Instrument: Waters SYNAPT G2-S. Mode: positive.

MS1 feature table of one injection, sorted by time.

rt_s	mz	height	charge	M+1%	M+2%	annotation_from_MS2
306	309.086	6.3e3	-	-	-
306	485.118	4.6e3	-	-	-
306	209.117	4.6e3	-	-	-
306	177.055	4.5e3	-	-	-
306	153.019	4.1e3	-	-	-
310	349.090	4.0e3	-	-	-
318	195.912	3.8e3	-	-	-
318	409.182	3.8e3	-	-	-
321	383.133	1.2e4	-	-	-
321	207.102	9.2e3	-	-	-
321	429.172	5.1e3	-	-	-
326	286.201	1.2e6	-	-	-
326	249.110	8.6e3	-	-	-
326	308.183	8.4e3	-	-	-
326	407.165	4.1e3	-	-	-
329	223.094	5.6e3	-	-	-
334	463.157	2.2e5	1	20	-	C21H28NaO10+
334	151.076	7.5e4	-	-	-
334	363.104	5.2e4	-	-	-
334	247.132	2.6e4	-	-	-
334	240.064	1.4e4	-	-	-
334	265.143	1.2e4	-	-	-
334	330.227	1.2e4	-	-	-
334	123.081	7.7e3	1	6	-
334	229.122	7.0e3	-	-	-
334	199.021	5.8e3	-	-	-
338	446.142	4.5e3	-	-	-
338	425.140	4.1e3	1	16	-
338	406.149	4.1e3	-	-	-
342	328.212	8.3e3	-	-	-
346	371.167	2.2e4	-	-	-
346	314.141	7.6e3	-	-	-
346	407.166	5.0e3	-	-	-
346	345.188	4.3e3	-	-	-
346	202.123	4.2e3	-	-	-
349	276.160	2.5e4	-	-	-
349	286.201	1.8e4	-	-	-
349	189.091	5.2e3	-	-	-
349	130.050	4.8e3	-	-	-
354	310.201	2.0e5	-	-	-	C17H28NO4+
354	267.121	3.3e4	-	-	-
354	307.115	2.4e4	-	-	-
354	453.208	8.6e3	1	30	-
354	207.102	6.3e3	-	-	-
354	411.162	5.7e3	-	-	-
354	467.188	5.1e3	-	-	-
354	311.146	4.7e3	-	-	-
354	387.162	4.0e3	-	-	-
358	331.228	1.0e5	1	21	-	C21H31O3+
358	565.261	7.6e4	1	31	-	C27H42NaO11+
358	365.192	3.9e4	-	-	-
358	349.236	1.8e4	1	26	-
358	369.151	1.8e4	1	20	-
358	423.164	4.0e3	-	-	-
358	269.136	3.7e3	-	-	-
363	288.217	7.1e4	1	16	-
363	469.203	2.3e4	1	25	-
363	298.201	1.3e4	-	-	-
363	287.125	1.2e4	-	-	-
363	330.173	9.3e3	-	-	-
363	463.157	6.4e3	-	-	-
363	229.143	4.4e3	-	-	-
366	330.227	1.3e5	-	-	-
366	435.198	4.0e4	-	-	-
366	201.164	1.4e4	-	-	-
366	165.091	1.1e4	-	-	-
366	219.174	7.4e3	-	-	-
366	204.087	7.1e3	-	-	-
366	431.187	4.2e3	-	-	-
366	499.214	3.7e3	-	-	-
371	313.220	8.3e5	-	-	-
371	347.221	9.4e4	1	23	-	C21H31O4+
371	253.143	9.0e4	-	-	-
371	308.185	7.3e4	-	-	-
371	329.211	4.4e4	-	-	-
371	455.187	2.4e4	-	-	-
371	123.117	2.1e4	-	-	-
371	275.126	1.5e4	-	-	-
371	317.211	7.3e3	-	-	-
371	249.111	6.6e3	-	-	-
371	343.136	4.6e3	-	-	-
371	385.146	4.5e3	-	-	-
375	145.065	1.1e5	-	-	-
375	115.055	2.2e4	-	-	-
375	163.075	1.2e4	-	-	-
375	402.284	1.0e4	-	-	-
375	273.109	9.8e3	1	17	-
375	117.070	9.2e3	-	-	-
375	332.183	8.0e3	-	-	-
375	151.112	7.5e3	-	-	-
375	449.177	7.3e3	-	-	-
375	119.086	5.7e3	-	-	-
375	131.086	4.8e3	-	-	-
378	300.217	2.5e5	1	27	-
378	475.246	1.4e5	1	24	-
378	457.203	1.0e5	-	-	-
378	525.267	2.2e4	-	-	-
378	295.205	1.8e4	-	-	-
378	507.257	1.8e4	-	-	-
378	592.320	1.5e4	-	-	-
378	223.169	1.3e4	-	-	-
378	241.143	9.7e3	-	-	-
378	255.210	9.6e3	-	-	-
378	205.159	8.1e3	-	-	-
378	297.220	8.0e3	-	-	-
378	283.206	6.8e3	-	-	-
378	281.172	5.4e3	-	-	-
378	318.209	5.4e3	-	-	-
378	133.102	5.1e3	-	-	-
378	237.110	4.9e3	-	-	-
378	399.199	4.7e3	-	-	-
378	139.112	3.8e3	-	-	-
383	563.245	7.1e4	-	-	-
383	274.143	1.8e4	-	-	-
383	398.253	1.2e4	-	-	-
383	165.091	6.5e3	-	-	-
383	409.146	4.4e3	-	-	-
383	285.181	3.8e3	-	-	-
387	310.201	2.2e6	1	16	-
387	251.127	5.1e4	-	-	-
387	365.120	4.8e4	1	17	-
387	358.258	4.8e4	1	22	-
387	412.283	3.9e4	-	-	-
387	430.294	3.1e4	-	-	-
387	253.195	2.2e4	-	-	-
387	271.205	2.1e4	-	-	-
387	121.101	1.4e4	-	-	-
387	505.239	1.4e4	1	27	-
387	149.097	1.1e4	-	-	-
387	189.089	5.4e3	-	-	-
387	342.227	4.2e3	-	-	-
387	167.107	3.9e3	-	-	-
392	367.135	5.6e4	1	17	-
392	235.169	3.7e4	1	16	-
392	355.262	3.7e4	-	-	-
392	217.159	3.5e4	-	-	-
392	414.299	3.3e4	-	-	-
392	373.273	2.5e4	1	29	-
392	453.172	1.8e4	-	-	-
392	199.021	1.6e4	-	-	-
392	181.086	9.8e3	-	-	-
392	293.135	8.5e3	-	-	-
392	237.148	7.1e3	-	-	-
392	337.252	6.8e3	-	-	-
392	135.081	5.3e3	-	-	-
392	191.106	4.8e3	-	-	-
392	389.118	4.2e3	-	-	-
392	395.239	3.7e3	-	-	-
395	453.208	3.5e4	1	24	-
395	344.242	3.0e4	-	-	-
395	435.198	2.6e4	-	-	-
395	237.185	2.4e4	-	-	-
395	287.200	1.6e4	-	-	-
395	413.178	1.4e4	1	21	-
395	201.164	1.1e4	-	-	-
395	400.268	1.0e4	-	-	-
395	219.174	8.9e3	-	-	-
395	427.196	6.5e3	-	-	-
395	549.265	6.0e3	-	-	-
395	395.205	5.3e3	-	-	-
395	269.190	5.1e3	-	-	-
395	145.102	4.8e3	-	-	-
395	413.216	4.6e3	-	-	-
395	377.194	4.1e3	-	-	-
395	353.157	3.9e3	-	-	-
395	251.179	3.7e3	-	-	-
400	302.232	1.4e5	1	17	-
400	135.117	1.8e4	-	-	-
400	465.247	1.4e4	-	-	-
400	330.227	1.2e4	-	-	-
400	407.279	4.0e3	-	-	-
400	107.086	3.8e3	-	-	-
400	233.116	3.8e3	-	-	-
404	201.128	1.2e4	-	-	-
404	173.133	7.8e3	-	-	-
404	327.144	7.7e3	-	-	-
404	407.167	6.1e3	-	-	-
404	439.193	4.9e3	1	24	-
404	147.117	3.8e3	-	-	-
404	428.279	3.7e3	-	-	-
407	314.233	1.1e6	1	16	-
407	204.087	9.9e4	-	-	-
407	138.055	9.2e4	-	-	-
407	356.243	7.8e4	1	20	-
407	295.152	6.5e4	-	-	-
407	255.159	3.9e4	-	-	-
407	504.279	2.3e4	-	-	-
407	277.142	8.6e3	-	-	-
407	279.157	6.2e3	-	-	-
407	257.153	5.1e3	-	-	-
407	326.232	5.0e3	-	-	-
407	515.300	4.5e3	-	-	-
407	197.081	4.5e3	-	-	-
412	451.193	6.2e4	1	20	-
412	217.159	3.3e4	-	-	-	C15H21O+
412	561.341	2.3e4	-	-	-
412	355.263	2.3e4	1	30	-
412	389.268	2.0e4	-	-	-
412	371.258	1.7e4	1	30	-
412	533.271	1.4e4	-	-	-
